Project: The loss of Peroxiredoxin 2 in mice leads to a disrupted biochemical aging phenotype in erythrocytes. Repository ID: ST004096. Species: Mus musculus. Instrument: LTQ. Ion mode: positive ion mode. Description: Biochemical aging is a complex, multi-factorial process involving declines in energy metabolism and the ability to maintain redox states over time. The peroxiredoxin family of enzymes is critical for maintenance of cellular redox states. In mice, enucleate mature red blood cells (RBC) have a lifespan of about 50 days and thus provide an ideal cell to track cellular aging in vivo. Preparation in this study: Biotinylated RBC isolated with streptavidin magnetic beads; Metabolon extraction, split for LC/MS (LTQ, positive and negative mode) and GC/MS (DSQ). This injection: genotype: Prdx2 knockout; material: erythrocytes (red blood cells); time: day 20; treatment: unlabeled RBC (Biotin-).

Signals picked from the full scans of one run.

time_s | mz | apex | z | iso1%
366 | 575.5 | 1.1e4 | - | -
367 | 819.0 | 8.9e4 | - | -
367 | 840.1 | 7.1e4 | - | -
367 | 822.3 | 6.9e4 | - | -
367 | 841.3 | 6.8e4 | - | -
367 | 839.1 | 6.5e4 | - | -
367 | 821.6 | 4.8e4 | - | -
367 | 814.3 | 4.6e4 | - | -
367 | 816.5 | 3.5e4 | - | -
367 | 382.3 | 3.1e4 | - | -
367 | 323.5 | 3.1e4 | - | -
367 | 799.4 | 2.8e4 | - | -
367 | 321.1 | 2.7e4 | - | -
367 | 849.4 | 2.6e4 | - | -
367 | 856.5 | 2.6e4 | - | -
367 | 800.4 | 2.6e4 | - | -
367 | 853.1 | 2.5e4 | - | -
367 | 646.9 | 2.5e4 | - | -
367 | 405.1 | 2.4e4 | - | -
367 | 299.2 | 2.4e4 | - | -
367 | 541.7 | 2.3e4 | - | -
367 | 309.2 | 2.2e4 | - | -
367 | 864.3 | 2.2e4 | - | -
367 | 448.3 | 2.2e4 | - | -
367 | 538.1 | 2.1e4 | - | -
367 | 293.2 | 2.0e4 | - | -
367 | 871.6 | 1.9e4 | - | -
367 | 875.3 | 1.7e4 | - | -
367 | 519.2 | 1.5e4 | - | -
367 | 535.9 | 1.5e4 | - | -
367 | 443.3 | 1.5e4 | - | -
367 | 259.3 | 1.5e4 | - | -
367 | 850.2 | 4.7e4 | - | -
367 | 505.3 | 4.1e4 | - | -
367 | 332.9 | 3.3e4 | - | -
367 | 847.5 | 3.0e4 | - | -
367 | 424.3 | 3.0e4 | - | -
367 | 322.5 | 2.9e4 | - | -
367 | 720.0 | 2.3e4 | - | -
367 | 704.3 | 2.0e4 | - | -
367 | 881.4 | 1.9e4 | - | -
367 | 326.7 | 8.6e4 | - | -
367 | 830.9 | 5.7e4 | 1 | 72
367 | 399.2 | 4.2e4 | - | -
367 | 504.2 | 3.6e4 | - | -
367 | 189.1 | 3.5e4 | - | -
367 | 717.3 | 3.4e4 | - | -
367 | 218.1 | 3.1e4 | - | -
367 | 296.4 | 3.0e4 | - | -
367 | 361.4 | 2.8e4 | - | -
367 | 490.3 | 2.7e4 | - | -
367 | 143.2 | 2.3e4 | - | -
367 | 723.3 | 2.2e4 | - | -
367 | 342.5 | 2.1e4 | - | -
367 | 691.0 | 2.1e4 | - | -
367 | 436.8 | 2.0e4 | - | -
367 | 377.2 | 2.0e4 | - | -
367 | 292.1 | 1.9e4 | - | -
367 | 470.2 | 1.8e4 | - | -
367 | 783.5 | 1.8e4 | - | -
367 | 291.1 | 1.7e4 | - | -
367 | 381.2 | 1.7e4 | - | -
367 | 890.5 | 1.6e4 | - | -
367 | 652.3 | 1.5e4 | - | -
367 | 322.1 | 1.4e4 | - | -
367 | 903.9 | 1.3e4 | - | -
367 | 604.0 | 1.3e4 | - | -
367 | 372.4 | 1.3e4 | - | -
367 | 145.2 | 1.1e4 | - | -
367 | 692.7 | 1.1e4 | - | -
368 | 398.2 | 7.2e4 | - | -
368 | 200.1 | 6.7e4 | - | -
368 | 681.5 | 4.7e4 | 1 | 37
368 | 774.5 | 3.8e4 | - | -
368 | 403.4 | 2.6e4 | - | -
368 | 844.8 | 2.2e4 | - | -
368 | 281.1 | 1.7e4 | - | -
368 | 738.3 | 7.0e4 | 1 | 54
368 | 456.1 | 3.3e4 | - | -
368 | 838.0 | 2.9e4 | - | -
368 | 476.5 | 2.2e4 | - | -
368 | 860.2 | 2.0e4 | - | -
368 | 352.2 | 1.7e4 | - | -
368 | 346.0 | 1.5e4 | - | -
369 | 526.1 | 5.1e4 | - | -
369 | 659.8 | 4.6e4 | - | -
369 | 436.2 | 4.2e4 | - | -
369 | 446.3 | 2.9e4 | - | -
369 | 700.2 | 2.5e4 | - | -
369 | 778.4 | 2.0e4 | - | -
369 | 630.7 | 1.9e4 | - | -
369 | 512.2 | 1.7e4 | - | -
369 | 517.5 | 1.6e4 | - | -
369 | 499.0 | 1.2e4 | - | -
369 | 330.7 | 7.4e4 | 1 | 36
369 | 637.5 | 5.0e4 | - | -
369 | 831.5 | 4.7e4 | 1 | 59
369 | 800.7 | 4.2e4 | - | -
369 | 496.1 | 3.5e4 | - | -
369 | 338.0 | 2.9e4 | - | -
369 | 406.4 | 2.9e4 | - | -
369 | 876.6 | 2.7e4 | - | -
369 | 525.4 | 2.3e4 | - | -
369 | 243.3 | 2.2e4 | - | -
369 | 366.9 | 1.9e4 | - | -
369 | 492.0 | 1.8e4 | - | -
369 | 493.9 | 1.6e4 | - | -
369 | 887.3 | 1.5e4 | - | -
369 | 148.3 | 6.1e4 | - | -
369 | 819.4 | 5.2e4 | 1 | 57
369 | 356.2 | 4.5e4 | - | -
369 | 297.1 | 4.4e4 | - | -
369 | 527.2 | 3.8e4 | - | -
369 | 268.2 | 3.3e4 | - | -
369 | 336.1 | 2.6e4 | - | -
369 | 705.8 | 2.4e4 | - | -
369 | 317.2 | 2.1e4 | - | -
369 | 907.9 | 2.0e4 | - | -
369 | 282.0 | 1.6e4 | - | -
369 | 608.0 | 1.5e4 | - | -
370 | 312.3 | 4.6e4 | - | -
370 | 184.2 | 4.3e4 | - | -
370 | 328.1 | 4.3e4 | - | -
370 | 593.5 | 4.1e4 | 1 | 55
370 | 615.5 | 4.1e4 | 1 | 57
370 | 556.1 | 3.6e4 | - | -
370 | 235.1 | 3.4e4 | - | -
370 | 509.5 | 3.2e4 | - | -
370 | 701.2 | 3.2e4 | - | -
370 | 498.2 | 2.9e4 | - | -
370 | 718.5 | 2.3e4 | - | -
370 | 469.2 | 2.2e4 | - | -
370 | 740.4 | 2.0e4 | - | -
370 | 857.2 | 1.9e4 | - | -
370 | 902.5 | 1.3e4 | - | -
370 | 823.3 | 6.8e4 | - | -
370 | 428.1 | 5.2e4 | - | -
370 | 404.5 | 5.1e4 | - | -
370 | 427.1 | 4.7e4 | - | -
370 | 392.1 | 4.7e4 | - | -
370 | 841.8 | 4.3e4 | - | -
370 | 414.4 | 3.9e4 | - | -
370 | 752.4 | 3.8e4 | 1 | 58
370 | 489.3 | 3.3e4 | - | -
370 | 843.7 | 3.1e4 | - | -
370 | 798.4 | 3.1e4 | - | -
370 | 885.3 | 2.6e4 | - | -
370 | 770.4 | 2.5e4 | - | -
370 | 508.4 | 2.5e4 | - | -
370 | 318.2 | 2.4e4 | - | -
370 | 405.6 | 2.3e4 | - | -
370 | 759.1 | 2.1e4 | - | -
370 | 571.6 | 2.1e4 | - | -
370 | 386.3 | 2.0e4 | - | -
370 | 731.6 | 2.0e4 | - | -
370 | 869.3 | 2.0e4 | - | -
370 | 769.3 | 2.0e4 | - | -
370 | 600.5 | 1.8e4 | - | -
370 | 639.2 | 1.5e4 | - | -
370 | 370.3 | 1.1e4 | - | -
370 | 891.5 | 1.1e4 | - | -
370 | 712.5 | 1.1e4 | - | -
371 | 224.0 | 7.9e4 | - | -
371 | 413.6 | 7.8e4 | - | -
371 | 360.4 | 6.7e4 | 1 | 36
371 | 571.3 | 5.6e4 | 1 | 41
371 | 510.4 | 5.6e4 | 1 | 37
371 | 400.4 | 5.3e4 | - | -
371 | 304.7 | 5.1e4 | - | -
371 | 393.2 | 4.9e4 | - | -
371 | 213.0 | 4.5e4 | - | -
371 | 336.4 | 3.9e4 | - | -
371 | 245.2 | 3.7e4 | - | -
371 | 405.4 | 3.3e4 | - | -
371 | 362.2 | 3.3e4 | - | -
371 | 227.0 | 3.2e4 | - | -
371 | 509.1 | 3.1e4 | - | -
371 | 551.7 | 3.1e4 | - | -
371 | 776.4 | 3.0e4 | - | -
371 | 334.3 | 2.8e4 | - | -
371 | 313.2 | 2.8e4 | - | -
371 | 368.3 | 2.2e4 | - | -
371 | 532.3 | 1.9e4 | - | -
371 | 903.3 | 1.9e4 | - | -
371 | 797.4 | 1.8e4 | - | -
371 | 899.8 | 1.7e4 | - | -
371 | 220.0 | 1.7e4 | - | -
371 | 854.2 | 1.7e4 | - | -
371 | 214.1 | 1.7e4 | - | -
371 | 444.0 | 1.6e4 | - | -
371 | 529.3 | 1.3e4 | - | -
371 | 901.4 | 1.1e4 | - | -
371 | 414.1 | 6.0e4 | - | -
371 | 555.7 | 5.2e4 | - | -
371 | 549.4 | 4.3e4 | - | -
371 | 282.9 | 4.0e4 | - | -
371 | 524.6 | 3.3e4 | - | -
371 | 775.8 | 3.3e4 | - | -
371 | 610.0 | 3.1e4 | - | -
371 | 296.0 | 3.0e4 | - | -
371 | 385.4 | 2.8e4 | - | -
371 | 540.2 | 2.6e4 | - | -
371 | 595.8 | 2.5e4 | - | -
371 | 873.6 | 2.4e4 | - | -
371 | 562.4 | 2.3e4 | - | -
371 | 481.3 | 2.2e4 | - | -
371 | 491.0 | 2.1e4 | - | -
371 | 702.6 | 1.9e4 | - | -
371 | 501.1 | 1.9e4 | - | -
371 | 265.2 | 1.8e4 | - | -
371 | 536.4 | 1.5e4 | - | -
371 | 486.3 | 1.4e4 | - | -
371 | 640.4 | 1.3e4 | - | -
371 | 364.1 | 1.1e4 | - | -
371 | 510.0 | 4.5e4 | - | -
371 | 226.1 | 2.6e4 | - | -
371 | 225.0 | 2.6e4 | - | -
371 | 301.1 | 2.6e4 | - | -
371 | 482.3 | 2.3e4 | - | -
371 | 158.2 | 1.8e4 | - | -
372 | 179.1 | 8.2e4 | - | -
372 | 527.5 | 4.6e4 | - | -
372 | 747.4 | 4.5e4 | - | -
372 | 160.4 | 4.5e4 | - | -
372 | 306.3 | 4.3e4 | - | -
372 | 791.6 | 3.7e4 | - | -
372 | 272.2 | 3.5e4 | - | -
372 | 384.3 | 2.8e4 | - | -
372 | 533.5 | 2.7e4 | - | -
372 | 339.3 | 2.6e4 | - | -
372 | 262.1 | 2.5e4 | - | -
372 | 478.5 | 2.4e4 | - | -
372 | 796.1 | 2.0e4 | - | -
372 | 500.2 | 1.4e4 | - | -
372 | 401.4 | 8.5e4 | 1 | 44
372 | 843.0 | 8.0e4 | - | -
372 | 858.8 | 4.7e4 | - | -
372 | 689.4 | 4.3e4 | - | -
372 | 837.2 | 4.0e4 | - | -
372 | 406.5 | 3.9e4 | - | -
372 | 479.3 | 3.8e4 | - | -
372 | 817.0 | 3.7e4 | - | -
372 | 507.3 | 3.4e4 | - | -
372 | 416.2 | 3.1e4 | - | -
372 | 389.3 | 3.1e4 | - | -
372 | 443.5 | 3.0e4 | - | -
372 | 458.0 | 2.6e4 | - | -
372 | 463.3 | 2.3e4 | - | -
372 | 284.1 | 2.2e4 | - | -
372 | 792.1 | 2.2e4 | - | -
372 | 475.4 | 2.1e4 | - | -
372 | 767.4 | 2.1e4 | - | -
372 | 465.2 | 2.1e4 | - | -
372 | 794.3 | 1.8e4 | - | -
372 | 585.8 | 1.6e4 | - | -
372 | 674.0 | 1.5e4 | - | -
372 | 309.2 | 1.1e4 | - | -
373 | 338.3 | 6.1e4 | - | -
373 | 184.4 | 5.0e4 | - | -
373 | 364.5 | 3.5e4 | - | -
373 | 756.5 | 3.4e4 | 1 | 53
373 | 561.1 | 2.8e4 | - | -
373 | 767.6 | 2.6e4 | - | -
373 | 372.3 | 2.1e4 | - | -
373 | 540.9 | 1.8e4 | - | -
373 | 485.5 | 1.8e4 | - | -
373 | 247.1 | 1.6e4 | - | -
373 | 244.1 | 1.5e4 | - | -
373 | 392.3 | 4.8e4 | - | -
373 | 103.2 | 3.6e4 | - | -
373 | 872.6 | 3.4e4 | - | -
373 | 528.2 | 3.3e4 | - | -
373 | 870.0 | 2.5e4 | - | -
373 | 327.5 | 2.0e4 | - | -
373 | 388.2 | 1.8e4 | - | -
373 | 734.4 | 1.8e4 | - | -
373 | 544.4 | 1.6e4 | - | -
374 | 413.0 | 7.5e4 | - | -
374 | 303.9 | 5.6e4 | - | -
374 | 294.3 | 3.4e4 | - | -
374 | 178.1 | 3.3e4 | - | -
374 | 329.1 | 3.3e4 | - | -
374 | 241.2 | 2.6e4 | - | -
374 | 332.6 | 2.5e4 | - | -
374 | 483.3 | 2.2e4 | - | -
374 | 270.2 | 2.2e4 | - | -
374 | 238.2 | 1.9e4 | - | -
374 | 380.2 | 1.9e4 | - | -
374 | 263.1 | 1.9e4 | - | -
374 | 277.0 | 1.8e4 | - | -
374 | 261.1 | 1.5e4 | - | -
374 | 378.2 | 1.3e4 | - | -
374 | 672.7 | 1.2e4 | - | -
374 | 186.1 | 8.6e4 | - | -
374 | 856.9 | 6.7e4 | - | -
374 | 279.1 | 5.2e4 | - | -
374 | 766.4 | 4.3e4 | - | -
374 | 232.1 | 3.6e4 | - | -
374 | 300.0 | 3.4e4 | - | -
374 | 280.1 | 3.1e4 | - | -
374 | 383.4 | 2.9e4 | - | -
374 | 457.3 | 2.6e4 | - | -
374 | 226.4 | 2.4e4 | - | -
374 | 267.1 | 2.4e4 | - | -
374 | 690.4 | 1.9e4 | - | -
374 | 577.1 | 1.7e4 | - | -
374 | 530.9 | 1.7e4 | - | -
374 | 718.8 | 1.7e4 | - | -
374 | 715.4 | 1.6e4 | - | -
374 | 948.6 | 1.5e4 | - | -
374 | 535.3 | 1.4e4 | - | -
374 | 445.4 | 7.8e4 | - | -
374 | 307.0 | 7.2e4 | - | -
374 | 436.7 | 6.9e4 | - | -
374 | 439.2 | 5.2e4 | - | -
374 | 839.2 | 4.7e4 | 1 | 84
374 | 446.4 | 4.4e4 | - | -
374 | 390.4 | 3.9e4 | - | -
374 | 381.5 | 3.3e4 | - | -
374 | 842.5 | 2.9e4 | - | -
374 | 836.9 | 2.7e4 | - | -
374 | 867.3 | 2.7e4 | 1 | 87
374 | 870.6 | 2.7e4 | - | -
374 | 879.6 | 2.5e4 | - | -
374 | 497.0 | 2.4e4 | - | -
374 | 269.1 | 2.4e4 | - | -
374 | 221.0 | 2.4e4 | - | -
374 | 530.3 | 2.3e4 | - | -
374 | 470.3 | 2.3e4 | - | -
374 | 357.4 | 2.3e4 | - | -
374 | 265.1 | 2.1e4 | - | -
374 | 379.5 | 2.0e4 | - | -
374 | 488.7 | 1.7e4 | - | -
374 | 644.4 | 1.7e4 | - | -
374 | 542.3 | 1.7e4 | - | -
374 | 882.7 | 1.7e4 | - | -
374 | 514.3 | 1.6e4 | - | -
375 | 431.3 | 8.5e4 | - | -
375 | 824.5 | 8.0e4 | - | -
375 | 375.3 | 6.0e4 | - | -
375 | 748.5 | 5.8e4 | 1 | 55
375 | 447.4 | 5.2e4 | 1 | 46
375 | 863.2 | 5.1e4 | 1 | 55
375 | 832.3 | 5.1e4 | - | -
375 | 104.2 | 5.1e4 | - | -
375 | 477.6 | 5.0e4 | - | -
375 | 838.2 | 4.9e4 | - | -
375 | 432.4 | 4.6e4 | - | -
375 | 849.7 | 4.2e4 | - | -
375 | 750.5 | 4.1e4 | 1 | 62
375 | 865.3 | 3.9e4 | 1 | 64
375 | 846.6 | 3.8e4 | - | -
375 | 860.9 | 3.8e4 | 1 | 78
375 | 278.3 | 3.7e4 | - | -
375 | 415.3 | 3.4e4 | - | -
375 | 484.4 | 3.3e4 | - | -
375 | 376.2 | 3.1e4 | - | -
375 | 797.5 | 3.0e4 | - | -
375 | 768.4 | 2.9e4 | - | -
375 | 405.3 | 2.6e4 | - | -
375 | 773.6 | 2.4e4 | - | -
375 | 377.3 | 2.4e4 | - | -
375 | 520.4 | 2.3e4 | - | -
375 | 794.6 | 2.2e4 | - | -
375 | 462.1 | 2.1e4 | - | -
375 | 753.1 | 1.8e4 | - | -
375 | 609.1 | 1.7e4 | - | -
375 | 430.3 | 1.5e4 | - | -
375 | 727.3 | 1.5e4 | - | -
375 | 725.3 | 8.7e4 | - | -
375 | 422.4 | 8.4e4 | - | -
375 | 503.3 | 8.0e4 | 1 | 35
375 | 804.7 | 6.6e4 | - | -
375 | 437.6 | 6.2e4 | - | -
375 | 809.6 | 5.8e4 | - | -
375 | 756.3 | 5.0e4 | - | -
375 | 523.5 | 5.0e4 | - | -
375 | 814.5 | 4.7e4 | - | -
375 | 850.8 | 4.4e4 | - | -
375 | 519.1 | 4.4e4 | - | -
375 | 820.5 | 4.4e4 | 1 | 67
375 | 862.5 | 4.2e4 | - | -
375 | 533.8 | 4.2e4 | 1 | 51
375 | 495.2 | 4.2e4 | - | -
375 | 449.2 | 3.7e4 | - | -
375 | 506.3 | 3.6e4 | - | -
375 | 461.3 | 3.6e4 | - | -
375 | 320.2 | 3.5e4 | - | -
375 | 273.2 | 3.3e4 | - | -
375 | 778.5 | 3.3e4 | - | -
375 | 796.6 | 3.2e4 | - | -
375 | 586.3 | 3.2e4 | - | -
375 | 314.3 | 2.9e4 | - | -
375 | 344.2 | 2.8e4 | - | -
375 | 361.4 | 2.7e4 | - | -
375 | 722.5 | 2.7e4 | 1 | 60
375 | 239.2 | 2.7e4 | - | -
375 | 317.2 | 2.7e4 | - | -
375 | 639.9 | 2.6e4 | - | -
375 | 759.3 | 2.6e4 | 1 | 50
